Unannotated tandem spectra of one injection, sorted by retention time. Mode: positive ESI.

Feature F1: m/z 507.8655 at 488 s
89.0579 (999), 129.0939 (209), 151.1517 (221), 177.1084 (308), 188.1054 (238), 373.2137 (447), 373.7237 (610), 499.8520 (453), 505.3366 (279), 506.3329 (215)

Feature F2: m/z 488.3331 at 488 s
89.0594 (22), 133.0871 (14), 155.0976 (20), 177.1084 (27), 233.1143 (27), 234.1187 (21), 235.1317 (28), 362.2196 (20), 477.3441 (15), 488.3323 (999)

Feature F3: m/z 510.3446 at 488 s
107.0685 (52), 144.0770 (82), 183.0481 (55), 351.2087 (63), 373.7128 (89), 380.2831 (51), 425.1699 (57), 467.3524 (91), 508.3992 (52), 510.3476 (999)

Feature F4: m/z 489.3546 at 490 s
177.1146 (40), 233.1157 (573), 234.1214 (79), 235.1319 (48), 236.1379 (58), 309.0644 (40), 336.3519 (40), 441.3681 (44), 487.3608 (87), 489.3526 (999)

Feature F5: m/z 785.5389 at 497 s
309.2768 (28), 311.2906 (59), 781.5013 (36), 782.0016 (35), 782.4821 (48), 783.0000 (33), 783.5287 (60), 783.9839 (30), 784.0214 (38), 785.5405 (999)

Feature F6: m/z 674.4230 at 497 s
89.0582 (74), 227.2001 (349), 339.3285 (117), 483.3708 (105), 671.4683 (405), 671.9398 (222), 672.1085 (77), 672.4579 (293), 672.5401 (151), 674.4227 (999)

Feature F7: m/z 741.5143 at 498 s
199.1371 (36), 283.2537 (34), 309.2790 (57), 737.9804 (42), 738.4620 (73), 738.9750 (30), 739.4077 (26), 739.4970 (86), 739.9599 (33), 741.5108 (999)

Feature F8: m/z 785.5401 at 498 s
309.2788 (45), 312.2981 (48), 781.4940 (57), 781.5549 (76), 782.4845 (84), 782.9631 (59), 783.4924 (85), 783.5278 (104), 784.0051 (43), 785.5380 (999)

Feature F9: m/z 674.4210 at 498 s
89.0615 (90), 227.2013 (138), 283.2653 (105), 309.2787 (168), 339.3226 (104), 520.3406 (86), 671.4615 (308), 671.9389 (130), 672.4433 (183), 674.4197 (999)

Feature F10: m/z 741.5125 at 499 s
133.0862 (22), 215.1267 (27), 309.2749 (36), 738.4748 (45), 738.9684 (36), 739.0110 (29), 739.4555 (71), 739.5187 (47), 739.5802 (40), 741.5106 (999)

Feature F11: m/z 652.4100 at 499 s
215.1342 (48), 227.2000 (211), 309.2760 (67), 339.3268 (63), 399.2400 (57), 467.3805 (41), 649.4389 (108), 649.9318 (73), 650.4369 (77), 652.4105 (999)

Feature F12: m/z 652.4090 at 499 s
227.1246 (71), 227.2030 (225), 309.2792 (62), 467.3676 (56), 638.4531 (69), 649.4526 (144), 649.9237 (140), 650.4215 (74), 650.4615 (100), 652.4087 (999)

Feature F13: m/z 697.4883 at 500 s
215.1260 (27), 227.1282 (39), 309.2791 (43), 413.2141 (26), 694.4609 (26), 694.5225 (29), 694.9572 (39), 695.4600 (103), 695.5175 (51), 697.4858 (999)

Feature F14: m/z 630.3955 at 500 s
125.0999 (32), 198.1799 (30), 227.2010 (192), 239.1600 (43), 311.2915 (36), 627.4472 (82), 627.4861 (69), 627.9153 (141), 628.4316 (89), 630.3968 (999)

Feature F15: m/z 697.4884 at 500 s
123.0792 (34), 307.2605 (47), 413.2169 (30), 693.9574 (34), 694.4366 (89), 694.5230 (31), 694.9548 (32), 695.4704 (86), 695.9431 (33), 697.4890 (999)

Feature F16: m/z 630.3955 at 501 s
215.1287 (94), 227.2012 (184), 228.2036 (81), 311.2922 (54), 423.3680 (34), 627.4159 (48), 627.4837 (123), 627.7349 (36), 627.9189 (100), 630.3945 (999)

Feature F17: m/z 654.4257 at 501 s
227.1290 (123), 227.2031 (199), 382.2229 (73), 399.2425 (139), 467.3779 (120), 651.4059 (78), 651.4482 (211), 652.4111 (308), 652.9031 (128), 654.4246 (999)

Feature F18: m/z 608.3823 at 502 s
87.0433 (37), 157.1327 (26), 221.1337 (26), 227.2008 (285), 228.2038 (58), 437.3673 (31), 605.8951 (41), 606.3890 (34), 606.4335 (57), 608.3827 (999)

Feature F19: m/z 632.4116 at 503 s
95.0833 (22), 227.2000 (148), 228.2046 (58), 629.4137 (51), 629.4579 (60), 629.9426 (101), 630.3992 (141), 630.4403 (157), 630.8951 (100), 632.4114 (999)

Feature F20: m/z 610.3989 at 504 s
145.0899 (15), 221.1186 (18), 227.1984 (150), 228.2021 (15), 301.2149 (18), 311.2949 (36), 607.9162 (41), 608.3818 (323), 608.8837 (303), 610.3984 (999)

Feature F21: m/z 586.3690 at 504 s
205.0840 (26), 217.1857 (23), 227.1987 (165), 388.1979 (34), 558.0164 (37), 583.3740 (35), 583.4106 (42), 583.4589 (37), 584.3801 (75), 586.3693 (999)

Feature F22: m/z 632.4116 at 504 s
227.2012 (98), 228.2050 (55), 375.2297 (26), 629.4301 (59), 629.4763 (41), 629.9360 (55), 630.3928 (109), 630.4296 (69), 630.8992 (69), 632.4100 (999)

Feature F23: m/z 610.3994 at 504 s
89.0602 (12), 227.1992 (109), 309.2736 (11), 607.3820 (17), 607.4192 (30), 607.4587 (28), 607.9207 (87), 608.3892 (148), 608.8837 (51), 610.3983 (999)

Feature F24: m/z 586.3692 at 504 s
87.0414 (36), 227.1973 (281), 228.1987 (33), 411.3682 (32), 558.0226 (56), 583.3683 (37), 583.8995 (30), 584.3645 (42), 584.4507 (68), 586.3704 (999)

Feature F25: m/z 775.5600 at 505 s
133.0848 (41), 273.1872 (36), 771.5110 (56), 772.0247 (86), 772.4995 (78), 772.9670 (37), 773.0148 (36), 773.5262 (99), 773.9975 (60), 775.5573 (999)

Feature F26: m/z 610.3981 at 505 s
227.1991 (114), 228.2066 (18), 235.1611 (14), 423.3579 (14), 607.3960 (25), 607.4454 (27), 607.9189 (74), 608.3897 (105), 608.8801 (24), 610.3989 (999)

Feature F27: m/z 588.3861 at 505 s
159.1216 (21), 227.2008 (171), 283.2599 (28), 307.1859 (24), 558.0129 (28), 585.9103 (46), 586.0474 (37), 586.3666 (325), 586.8676 (244), 588.3842 (999)

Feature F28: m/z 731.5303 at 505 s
125.0796 (18), 309.2759 (24), 419.2208 (18), 728.4525 (52), 728.5061 (24), 728.5801 (30), 729.5071 (99), 729.5806 (28), 729.9581 (32), 731.5295 (999)

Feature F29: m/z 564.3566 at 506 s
227.1986 (389), 228.2060 (68), 281.2961 (151), 282.2736 (56), 283.2582 (69), 561.3737 (93), 561.4188 (123), 561.8873 (60), 562.5737 (126), 564.3557 (999)

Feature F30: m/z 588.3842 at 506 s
227.2011 (100), 228.2033 (13), 279.1911 (10), 323.2169 (9), 585.4237 (16), 585.9069 (41), 586.0455 (23), 586.3709 (74), 586.8703 (41), 588.3845 (999)

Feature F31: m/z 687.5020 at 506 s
99.0424 (30), 223.0499 (20), 355.0719 (27), 371.1012 (20), 684.3900 (19), 684.4484 (36), 684.4904 (25), 685.4869 (183), 685.9246 (23), 687.5008 (999)

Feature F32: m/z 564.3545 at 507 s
89.0586 (84), 221.1388 (60), 227.1972 (298), 228.2070 (129), 281.2940 (72), 282.2916 (92), 283.2953 (59), 561.4144 (115), 562.5730 (260), 564.3584 (999)

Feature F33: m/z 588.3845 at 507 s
227.2007 (76), 301.2014 (11), 558.0100 (11), 568.4986 (9), 585.4014 (16), 585.9117 (31), 586.0453 (53), 586.3779 (43), 586.4019 (52), 588.3849 (999)

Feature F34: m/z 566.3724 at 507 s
227.2000 (184), 228.2014 (47), 283.2859 (28), 315.1799 (23), 563.3659 (44), 563.5773 (30), 563.8492 (34), 564.3488 (128), 564.8519 (114), 566.3715 (999)

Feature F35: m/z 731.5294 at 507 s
121.0999 (28), 137.0941 (28), 283.2680 (38), 309.2789 (57), 727.5345 (27), 728.4567 (90), 728.5696 (31), 729.5117 (161), 729.9665 (71), 731.5287 (999)

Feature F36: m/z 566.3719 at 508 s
95.0862 (12), 183.1770 (12), 227.1995 (73), 228.2068 (14), 282.2844 (13), 563.5680 (18), 564.3543 (69), 564.4073 (11), 564.8563 (42), 566.3714 (999)

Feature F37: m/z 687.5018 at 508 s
83.0818 (17), 309.2789 (26), 375.1996 (18), 684.4128 (25), 684.4896 (24), 685.4209 (45), 685.4965 (148), 685.9191 (18), 685.9523 (17), 687.5030 (999)

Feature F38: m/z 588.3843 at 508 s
227.1972 (97), 228.2065 (63), 411.3639 (79), 558.0210 (74), 585.9083 (51), 586.0571 (96), 586.3582 (71), 586.3954 (52), 586.8800 (51), 588.3900 (999)

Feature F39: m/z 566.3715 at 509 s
227.2005 (72), 228.2065 (16), 282.2734 (15), 563.3699 (22), 563.5662 (24), 563.8987 (20), 564.3585 (31), 564.3876 (29), 564.5823 (18), 566.3716 (999)

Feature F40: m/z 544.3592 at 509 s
113.0709 (43), 131.0725 (39), 227.2025 (103), 229.2034 (74), 291.1943 (54), 529.9514 (42), 541.3818 (44), 542.3421 (254), 542.8438 (140), 544.3600 (999)

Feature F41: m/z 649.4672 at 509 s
161.1285 (72), 215.1801 (90), 221.1349 (79), 273.1381 (85), 301.2235 (79), 620.5156 (77), 646.4847 (230), 647.4442 (221), 647.9488 (72), 649.4627 (999)

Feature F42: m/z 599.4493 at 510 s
122.0989 (8), 211.1317 (7), 343.2219 (10), 544.3724 (7), 560.5060 (15), 596.3981 (10), 596.4487 (8), 597.4193 (23), 597.4485 (24), 599.4500 (999)

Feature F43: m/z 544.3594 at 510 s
117.0836 (27), 135.1169 (19), 227.1937 (36), 273.1868 (28), 328.2914 (24), 541.3720 (30), 541.8863 (24), 542.3439 (43), 542.8421 (47), 544.3582 (999)

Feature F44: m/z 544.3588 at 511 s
204.1881 (24), 217.0974 (34), 227.2011 (76), 232.1279 (24), 243.1996 (23), 270.2050 (24), 301.7292 (26), 348.2057 (27), 542.3387 (47), 544.3578 (999)

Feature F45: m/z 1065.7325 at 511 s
227.2011 (54), 228.2006 (12), 309.2782 (12), 865.5380 (25), 866.5570 (22), 1061.6807 (24), 1061.7687 (36), 1062.7061 (21), 1063.7000 (19), 1065.7261 (999)

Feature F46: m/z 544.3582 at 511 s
81.0333 (29), 89.0137 (36), 177.1670 (34), 227.1989 (43), 489.1593 (33), 541.4798 (36), 541.8585 (55), 541.9073 (30), 542.3339 (42), 544.3582 (999)

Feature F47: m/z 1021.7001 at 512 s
227.1995 (47), 227.2269 (9), 228.2013 (35), 821.5349 (14), 1017.6729 (110), 1018.1423 (12), 1018.6763 (72), 1018.7701 (11), 1019.6698 (21), 1021.7015 (999)

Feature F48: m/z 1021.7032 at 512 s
227.2016 (42), 228.2025 (21), 821.5269 (15), 1017.6568 (47), 1017.7526 (33), 1018.2847 (8), 1018.6710 (38), 1018.7584 (13), 1019.6752 (16), 1021.7033 (999)

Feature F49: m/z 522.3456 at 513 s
105.0755 (80), 137.0512 (86), 150.1536 (74), 154.1346 (99), 163.1118 (108), 315.0723 (111), 339.2312 (86), 443.8824 (74), 520.3286 (92), 522.3454 (999)

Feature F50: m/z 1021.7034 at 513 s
227.2004 (34), 821.5203 (10), 1017.6923 (28), 1017.7462 (35), 1018.6282 (11), 1018.6762 (15), 1018.7498 (15), 1018.7969 (10), 1019.6773 (16), 1021.7012 (999)

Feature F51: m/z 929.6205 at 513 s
227.1998 (26), 309.2835 (34), 910.5607 (30), 925.6154 (34), 925.6614 (44), 926.6486 (43), 926.9467 (21), 927.5703 (23), 927.6486 (44), 929.6179 (999)

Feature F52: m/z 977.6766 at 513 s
107.0843 (13), 227.2017 (31), 228.2017 (12), 309.2819 (19), 892.5905 (11), 973.6426 (209), 974.6533 (107), 975.1226 (11), 975.6484 (61), 977.6773 (999)

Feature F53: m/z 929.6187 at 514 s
227.1993 (32), 283.2748 (21), 847.0532 (20), 866.5997 (20), 925.5790 (42), 925.6588 (35), 927.0861 (20), 927.6050 (37), 927.6942 (58), 929.6186 (999)

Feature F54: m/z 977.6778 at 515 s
227.2001 (24), 228.2000 (11), 777.5037 (9), 778.5042 (7), 973.6452 (18), 973.7192 (33), 974.6614 (18), 974.7269 (12), 975.6493 (7), 977.6765 (999)

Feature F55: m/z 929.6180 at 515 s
227.2029 (115), 228.2050 (50), 309.2791 (47), 846.5536 (38), 925.6504 (107), 926.5984 (95), 926.6676 (65), 927.1066 (40), 927.6268 (104), 929.6176 (999)

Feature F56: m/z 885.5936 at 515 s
323.2985 (33), 611.4103 (33), 806.5154 (41), 881.6151 (52), 882.0391 (37), 882.5721 (61), 883.5785 (83), 883.6415 (143), 884.0845 (50), 885.5917 (999)

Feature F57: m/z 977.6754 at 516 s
227.2006 (46), 228.2039 (26), 777.5049 (12), 973.6448 (21), 973.7027 (23), 974.4528 (12), 974.6322 (21), 974.7159 (18), 975.6616 (20), 977.6758 (999)

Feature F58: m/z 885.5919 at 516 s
309.2817 (66), 310.2816 (51), 881.5809 (50), 882.0825 (50), 882.5659 (66), 882.6292 (68), 883.0543 (52), 883.5756 (100), 884.0721 (42), 885.5927 (999)

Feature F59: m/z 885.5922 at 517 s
227.2021 (134), 309.2752 (60), 802.5178 (57), 881.6134 (63), 882.5777 (71), 883.0718 (77), 883.6010 (122), 883.6556 (177), 884.0712 (74), 885.5934 (999)

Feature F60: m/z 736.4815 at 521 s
99.0834 (155), 283.2616 (152), 309.2748 (253), 716.4748 (122), 732.5364 (131), 733.5065 (223), 733.9776 (142), 734.4653 (196), 734.5315 (226), 736.4817 (999)
